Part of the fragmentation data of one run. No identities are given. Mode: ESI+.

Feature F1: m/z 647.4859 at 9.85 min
5-25%:
645.6168 645.4664 338.3336 265.2657 253.2719 149.0239 132.1004 111.0801
25-60%:
282.2745
>60%:
264.2654

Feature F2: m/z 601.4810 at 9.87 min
5-25%:
598.5128 535.4467 488.3879 438.3586 329.1930 322.2417 321.1202 144.0765
>60%:
601.4801 321.2409

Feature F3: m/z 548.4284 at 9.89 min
5-25%:
508.5425 492.5457 419.2305 363.1772 296.2954 267.1531 196.1262
25-60%:
548.4286 283.2817
>60%:
282.2771

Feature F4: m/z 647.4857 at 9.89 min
5-25%:
645.4654 630.6118 587.4683 362.3459 313.2741 283.2779 265.2711
25-60%:
647.4926 282.2768
>60%:
264.2672

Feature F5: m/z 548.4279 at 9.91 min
5-25%:
546.5696 545.4116 509.5461 284.2740 268.1615 196.1328
25-60%:
548.4275 508.5425 283.2783
>60%:
282.2777

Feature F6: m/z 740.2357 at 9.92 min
5-25%:
737.5798 736.5903 701.2106 699.2119 683.4979 297.2319 286.3116 164.0083
25-60%:
184.0708
>60%:
738.5488

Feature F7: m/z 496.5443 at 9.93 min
<5%:
282.3145
5-25%:
494.5619 479.5400 478.5319 454.3342 294.3148 268.3023 254.2828 240.2661
>60%:
496.5449

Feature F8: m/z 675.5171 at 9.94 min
5-25%:
673.6338 321.2303 282.2773 264.2661 167.0308 166.0974
25-60%:
673.5031 536.5036 184.0699
>60%:
675.5128

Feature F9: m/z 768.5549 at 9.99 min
5-25%:
766.5541 711.5267 185.0747
25-60%:
628.5334 509.5456 508.5433 341.3040 164.0040
>60%:
627.5316 184.0724

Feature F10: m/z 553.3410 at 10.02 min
5-25%:
551.6237 550.6330 509.5527 508.5444 498.2787 441.2161 284.2807 270.3134 254.2830
>60%:
497.2779

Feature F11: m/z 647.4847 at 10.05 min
5-25%:
645.8045 645.4721 380.3191 335.2201 252.2675 184.0747
25-60%:
282.2776 265.2706
>60%:
647.4811 264.2673

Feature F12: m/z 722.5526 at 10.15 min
5-25%:
719.8309 605.5421 579.5355 578.5198 332.1628 286.3084 270.3101 119.0842
>60%:
722.5509 184.0719

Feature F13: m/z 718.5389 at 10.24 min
5-25%:
579.5268 578.5176 537.5032 506.4899 282.2751 239.2499
25-60%:
518.4879 264.2656
>60%:
577.5176 184.0702

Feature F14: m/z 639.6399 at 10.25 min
5-25%:
511.5588 510.5551 510.4787 509.5426 286.3101 264.2621 153.1286 132.1028 131.0756
>60%:
508.5419

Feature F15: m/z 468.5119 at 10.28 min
5-25%:
465.5226 451.5202 268.2198 250.1241 245.2664 244.2601 148.1127 145.0680
>60%:
468.5168 466.5348

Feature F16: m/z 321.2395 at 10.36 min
25-60%:
302.1464 265.1165 214.1132 213.1062 163.9100 159.1174 151.0695 95.0888
>60%:
319.1667 174.0729

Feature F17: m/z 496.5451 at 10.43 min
5-25%:
494.5600 479.5354 478.5325 286.3082 282.3151 272.2938 268.2978 254.2807 240.2662
>60%:
496.5448

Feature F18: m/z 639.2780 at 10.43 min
5-25%:
509.5493 335.1778 280.1162 243.1706 215.1387 147.1162
25-60%:
271.2032 223.0490
>60%:
508.5453 279.1136

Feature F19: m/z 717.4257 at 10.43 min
25-60%:
717.4290 715.6561 578.5232 577.5835 536.4974 498.2814 264.2667 184.0701
>60%:
577.5178 497.2803

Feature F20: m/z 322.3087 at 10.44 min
5-25%:
320.1598 211.1350 189.0435 164.0679 159.0999 151.1452 124.0866 98.0601 97.0548
>60%:
322.3093

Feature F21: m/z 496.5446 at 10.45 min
5-25%:
494.5629 478.5309 282.3129 272.2942 268.2947 258.2771 255.2879 254.2811 240.2657
>60%:
496.5446

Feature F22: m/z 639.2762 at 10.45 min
5-25%:
509.5512 280.1165 147.1127 132.1037 130.1567
25-60%:
335.1762 271.2039 223.0501
>60%:
508.5419 279.1122

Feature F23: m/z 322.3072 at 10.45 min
5-25%:
320.1685 240.1258 201.0410 177.0304 145.1038 123.0786 121.0995 98.0717 96.0506
>60%:
322.3078

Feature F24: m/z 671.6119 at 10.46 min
5-25%:
534.4745 511.1391 264.2007 263.2451 165.1109 164.0064 120.0757
25-60%:
166.0966 124.0875
>60%:
671.6169

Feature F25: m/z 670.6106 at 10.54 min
5-25%:
668.5979 667.6528 629.3737 538.6012 385.3425 385.2227 124.0898 117.0669
25-60%:
166.0960
>60%:
670.6089

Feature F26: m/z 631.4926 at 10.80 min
5-25%:
629.4730 576.4860 321.2361 320.2226 319.2250 313.2686 282.2768 264.2695 124.0854
>60%:
631.4899

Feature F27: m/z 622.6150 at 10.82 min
5-25%:
524.2321 523.2216 522.2340 317.0545 283.2814 282.2774 265.2710 253.2698 252.2664
>60%:
264.2680

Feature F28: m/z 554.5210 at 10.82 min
5-25%:
552.6158 492.5579 282.3141 282.2773 270.2773 265.2691 254.2825
25-60%:
311.2934 252.2671
>60%:
264.2672

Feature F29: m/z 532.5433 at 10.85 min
5-25%:
529.5576 351.1899 347.2705 272.2758 236.7631 165.1161 132.1089 105.0038
25-60%:
530.5310
>60%:
532.5440

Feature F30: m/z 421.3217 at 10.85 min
5-25%:
419.2750 403.2995 374.2718 221.0854 207.0902 125.0984 123.0987 110.0726 109.1008
>60%:
421.3206

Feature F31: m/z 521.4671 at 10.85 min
25-60%:
478.5391 464.5201 382.3764 322.3439 268.2978 250.2546
>60%:
479.4183 282.3139 264.2713 254.2819

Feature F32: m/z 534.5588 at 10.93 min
25-60%:
520.5793 286.3089 282.3155 269.2957 268.2975 265.2621 254.2799 252.2659
>60%:
532.5441 264.2670

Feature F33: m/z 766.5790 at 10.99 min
5-25%:
342.3097 330.2754 233.1725 164.0050 145.9982
25-60%:
766.5773 628.5246 341.2936
>60%:
627.5338 184.0722

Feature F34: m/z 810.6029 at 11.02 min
5-25%:
810.6000 808.5958 625.5088 595.5035 421.4209 215.1249 185.0750 124.9988 113.1236
>60%:
184.0715

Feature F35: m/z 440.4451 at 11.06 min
5-25%:
393.3262 256.8944 243.2549 210.2171 186.2193 176.0664 156.1358 150.1008 135.1143
>60%:
438.4998

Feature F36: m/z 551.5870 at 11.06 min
5-25%:
492.5471 283.3152 268.2990 266.2809 252.2689
25-60%:
311.2897 254.2813
>60%:
282.3149 270.2750 264.2642

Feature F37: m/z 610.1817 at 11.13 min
5-25%:
357.0663 356.0649 299.0583 285.0094 281.0487 147.0654
25-60%:
239.0928 221.0814 149.0451
>60%:
355.0685

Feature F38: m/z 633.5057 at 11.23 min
5-25%:
631.4973 630.6011 377.2770 321.2329 319.2249 293.2213 262.2638 235.1259 124.0848
>60%:
633.5015

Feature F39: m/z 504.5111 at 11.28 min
5-25%:
502.5155 501.4651 295.1842 265.2758 264.2664 255.1597 254.2872 230.9825 223.1284
>60%:
504.5125

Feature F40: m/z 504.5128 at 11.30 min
5-25%:
502.5083 501.5148 303.2900 286.3138 268.2580 264.2700 254.2428 201.0434 95.0846
>60%:
504.5142

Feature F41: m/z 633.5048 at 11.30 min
5-25%:
561.5001 466.5466 377.2696 292.2070 264.2664 96.9232
25-60%:
631.4873 631.1161 630.5157
>60%:
633.5028

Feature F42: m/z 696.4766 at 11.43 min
5-25%:
694.6210 664.4564 608.4088 562.5268 496.2870 122.0948
25-60%:
607.3903 561.5004 551.3340
>60%:
560.4998

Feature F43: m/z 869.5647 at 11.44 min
5-25%:
210.1324 210.1048 207.9777 205.1066 165.1106 150.0652 124.0889
25-60%:
209.1038 208.1057
>60%:
207.1226

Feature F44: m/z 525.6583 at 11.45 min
25-60%:
523.6500 268.3371 265.3062 254.2853 179.1719 177.0810
>60%:
525.6561 523.6827 522.6779 254.3163

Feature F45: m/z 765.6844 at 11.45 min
25-60%:
664.5506 663.5524 607.4787 185.1028 103.1400 102.0824 101.0854 100.0912
>60%:
184.0987 102.1419

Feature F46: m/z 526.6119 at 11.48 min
5-25%:
524.7679 523.7164 282.3546 272.3326 258.1773 227.2892
25-60%:
523.6761 523.6427
>60%:
526.6151 524.6549

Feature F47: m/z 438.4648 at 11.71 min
5-25%:
403.3477 312.3239 295.3113 284.2960 281.0971 280.3004 214.2148 189.0893 168.0817
>60%:
438.4641

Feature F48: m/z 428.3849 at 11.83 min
5-25%:
426.3798 425.4658 314.3351 269.3100 262.1322 255.1149 253.1437 187.0031 135.1181
>60%:
428.3879

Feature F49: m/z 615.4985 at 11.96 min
5-25%:
613.6456 577.3187 291.2510 286.3143 222.1184 210.8840 137.1302 132.1022 110.0706
>60%:
615.4941

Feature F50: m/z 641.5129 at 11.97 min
5-25%:
638.6610 574.5193 570.4941 510.5605 407.3280 299.2957 283.2591 195.2104 122.0997
>60%:
641.5194

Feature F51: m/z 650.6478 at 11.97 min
5-25%:
648.5641 648.5351 632.6437 282.2796 268.2973 266.2758 265.2732 252.2679
25-60%:
536.5812
>60%:
264.2678

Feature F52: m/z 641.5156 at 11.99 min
5-25%:
585.4911 510.5514 336.1918 311.3461 311.2374 292.2975 226.9626 126.0835 109.0762
>60%:
641.5131

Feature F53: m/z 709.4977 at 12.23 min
5-25%:
707.7631 498.3219 453.4783 437.1888 361.2715 139.1510 118.0866
25-60%:
642.5114 510.5512
>60%:
641.5130

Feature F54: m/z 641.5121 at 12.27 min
5-25%:
537.5696 536.5709 512.4977 511.5576 510.5554 350.3591 132.1064 124.0908 118.0843
>60%:
641.5085

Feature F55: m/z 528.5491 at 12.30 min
5-25%:
526.5797 526.5331 510.5526 508.5768 490.5273 283.3183 263.3064 255.2863
25-60%:
525.5779
>60%:
528.5477

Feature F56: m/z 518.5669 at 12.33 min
5-25%:
516.5446 516.4410 515.3928 475.4659 385.2658 283.3286 282.2846 278.2718 270.3130
>60%:
518.5692

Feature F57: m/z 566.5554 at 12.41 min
5-25%:
521.5828 510.5610 283.3165 265.2686 253.2697 252.2654
25-60%:
520.5803 282.3125 282.2762
>60%:
264.2664

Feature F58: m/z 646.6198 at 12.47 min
5-25%:
646.6155 644.5909 632.6388 588.5336 565.3834 403.3191 282.2737 252.2620 177.1569
>60%:
264.2666

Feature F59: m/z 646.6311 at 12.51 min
5-25%:
646.6302 644.6094 644.5599 643.5912 632.6352 282.2781 262.2527 252.2672 124.0845
>60%:
264.2677

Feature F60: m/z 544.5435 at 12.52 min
5-25%:
541.4740 330.2540 322.8715 283.2790 124.0822
25-60%:
544.5420 264.2709 252.2671
>60%:
542.5668 541.5537

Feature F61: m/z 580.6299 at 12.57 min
5-25%:
577.6097 521.5851 493.5497 296.3278 268.2957 255.2859
25-60%:
520.5808 492.5479 254.2828
>60%:
282.3120

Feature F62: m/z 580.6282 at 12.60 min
5-25%:
578.6115 298.3102
25-60%:
521.5853 520.5829 492.5451 311.2942 284.2912 283.3172
>60%:
282.3136 254.2830

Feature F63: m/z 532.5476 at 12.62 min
5-25%:
530.5203 529.5459 529.4841 485.6847 277.1722 268.2971 260.9767 256.2631 210.1310
>60%:
532.5447

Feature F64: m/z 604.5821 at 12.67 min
5-25%:
602.5696 601.6024 520.5845 516.2807 303.1212 284.2956 252.2350 213.0803 147.0091
>60%:
604.5819

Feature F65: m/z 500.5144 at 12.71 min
5-25%:
500.5165 498.5776 497.6544 496.5673 286.3102 269.3041 255.2848 254.2842 243.2863
>60%:
497.5757

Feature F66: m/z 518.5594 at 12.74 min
25-60%:
516.4115 313.0815 281.2578 280.2594 270.3138 270.2822 162.0536 109.0979
>60%:
518.5572 502.4998

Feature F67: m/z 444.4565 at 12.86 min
5-25%:
389.2288 366.1469 315.2011 315.1482 295.1206 255.1450 236.1606 125.0916 118.0844
>60%:
444.4554

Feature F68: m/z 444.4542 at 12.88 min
5-25%:
315.1471 244.2007 223.0722 178.1347 162.9943 137.1061 121.0948 106.9474 96.9193
>60%:
444.4536

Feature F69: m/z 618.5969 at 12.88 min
5-25%:
616.5801 615.5752 305.2908 282.2679 279.1238 264.2634 256.2552 249.2249 177.1067
>60%:
618.5918

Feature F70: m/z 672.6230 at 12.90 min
5-25%:
670.6079 670.0873 617.5375 494.5613 317.1475 311.2977 264.2641 249.1304 140.0828
>60%:
672.6234

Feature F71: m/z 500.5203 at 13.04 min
<5%:
282.3163 144.9894
5-25%:
496.5733 455.3905 374.3491 272.2925 199.1716
25-60%:
498.5703
>60%:
500.5201 497.5753

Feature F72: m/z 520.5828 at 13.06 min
5-25%:
517.5489 517.3868 297.3385 296.3315 282.3137 277.2321 254.2827 242.2489 237.1459
>60%:
520.5830

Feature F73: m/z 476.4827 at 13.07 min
5-25%:
431.3194 430.3393 363.1412 312.3240 256.2614 252.2672 182.0923 177.1659 125.0985
>60%:
476.4823

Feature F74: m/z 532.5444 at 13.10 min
5-25%:
529.5294 529.4446 488.4693 412.1596 270.1407 269.2657 166.0879 135.0056 124.0907
>60%:
532.5437

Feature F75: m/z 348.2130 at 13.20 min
5-25%:
248.1490 231.1398 207.1251 206.1369 189.1089 171.0951 124.0849 123.1247
25-60%:
148.0850
>60%:
230.1368

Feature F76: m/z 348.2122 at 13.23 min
5-25%:
248.1776 248.1498 231.1376 208.1329 207.1185 206.1368 189.1089 165.1127
25-60%:
148.0844
>60%:
230.1364

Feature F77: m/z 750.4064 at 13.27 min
<5%:
362.2823 337.2729 164.0052
5-25%:
712.3856 711.3785 710.3831 606.5527 185.0744
25-60%:
709.3768
>60%:
184.0715

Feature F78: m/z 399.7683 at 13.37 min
5-25%:
340.2236 331.2117 321.2104 313.2049 295.1963 239.2341
25-60%:
184.0706
>60%:
339.2172 337.2035 319.1902

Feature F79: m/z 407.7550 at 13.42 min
25-60%:
341.2379 335.1673 329.1780 313.2035 288.9133 232.9346 125.0007
>60%:
355.1858 264.2677 184.0727

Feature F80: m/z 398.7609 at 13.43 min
25-60%:
340.2179 339.2204 338.2037 331.9785 331.2046 321.2062 319.1926 296.2913 264.2675
>60%:
337.2036

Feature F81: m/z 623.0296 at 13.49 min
25-60%:
558.0277 393.9802 193.9505 156.0772 140.1561 133.0859
>60%:
623.0278 481.1982 355.3475 214.9178

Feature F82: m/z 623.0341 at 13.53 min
25-60%:
593.7778 580.3105 544.8931 540.0095 456.3523 405.4509 399.8859 351.9569 209.0827
>60%:
623.0332

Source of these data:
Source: Homo sapiens
Mass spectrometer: maXis
Material: cystic fibrosis sputum
Treatment: culture in medium at set pH
Clinical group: cystic fibrosis
Dose: pH 5
Data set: WinCF pH Experiment Dec 2015
Accession: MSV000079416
